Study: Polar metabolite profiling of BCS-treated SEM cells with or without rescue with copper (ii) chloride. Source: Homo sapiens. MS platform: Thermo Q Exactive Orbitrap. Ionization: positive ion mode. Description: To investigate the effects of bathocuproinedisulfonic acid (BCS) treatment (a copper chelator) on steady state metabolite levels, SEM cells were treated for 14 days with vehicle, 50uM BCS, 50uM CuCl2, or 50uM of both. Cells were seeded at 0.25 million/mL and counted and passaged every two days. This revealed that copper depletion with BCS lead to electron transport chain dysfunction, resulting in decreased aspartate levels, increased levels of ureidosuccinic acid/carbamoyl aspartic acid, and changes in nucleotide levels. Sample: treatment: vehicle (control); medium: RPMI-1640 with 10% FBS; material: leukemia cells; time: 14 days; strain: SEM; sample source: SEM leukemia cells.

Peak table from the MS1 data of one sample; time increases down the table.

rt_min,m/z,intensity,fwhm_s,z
4.19,845.939,5.8e4,26,-
4.22,162.076,3.0e5,35,-
4.22,350.156,1.2e5,134,-
4.22,403.303,9.7e4,55,-
4.22,170.117,9.0e4,19,-
4.24,233.174,1.4e5,162,-
4.27,842.944,4.4e5,57,-
4.27,186.076,2.4e5,22,-
4.27,382.981,1.4e5,63,-
4.27,90.547,1.0e5,60,-
4.27,314.146,1.0e5,64,-
4.27,259.044,8.9e4,16,-
4.27,246.114,7.8e4,22,-
4.27,107.385,6.2e4,16,-
4.29,141.066,5.4e5,10,-
4.29,396.959,2.0e5,67,-
4.29,335.105,1.6e5,31,-
4.29,844.941,1.4e5,31,-
4.29,197.044,1.2e5,55,-
4.29,271.095,9.4e4,22,-
4.29,279.179,8.7e4,19,-
4.29,234.091,7.8e4,19,-
4.29,183.077,7.6e4,6,-
4.29,242.211,7.1e4,13,-
4.29,186.124,6.0e4,10,-
4.31,164.082,1.3e5,7,-
4.31,356.279,9.2e4,25,-
4.31,195.138,8.9e4,87,-
4.31,337.002,8.6e4,6,-
4.31,372.318,8.0e4,36,-
4.31,125.096,7.8e4,45,-
4.31,187.071,7.4e4,15,-
4.31,200.055,7.3e4,22,-
4.31,316.176,6.6e4,20,-
4.34,89.996,6.4e5,25,-
4.34,335.005,2.0e5,15,-
4.34,393.290,1.6e5,36,-
4.34,175.148,7.8e4,31,-
4.34,313.175,6.9e4,23,-
4.34,216.086,5.6e4,16,-
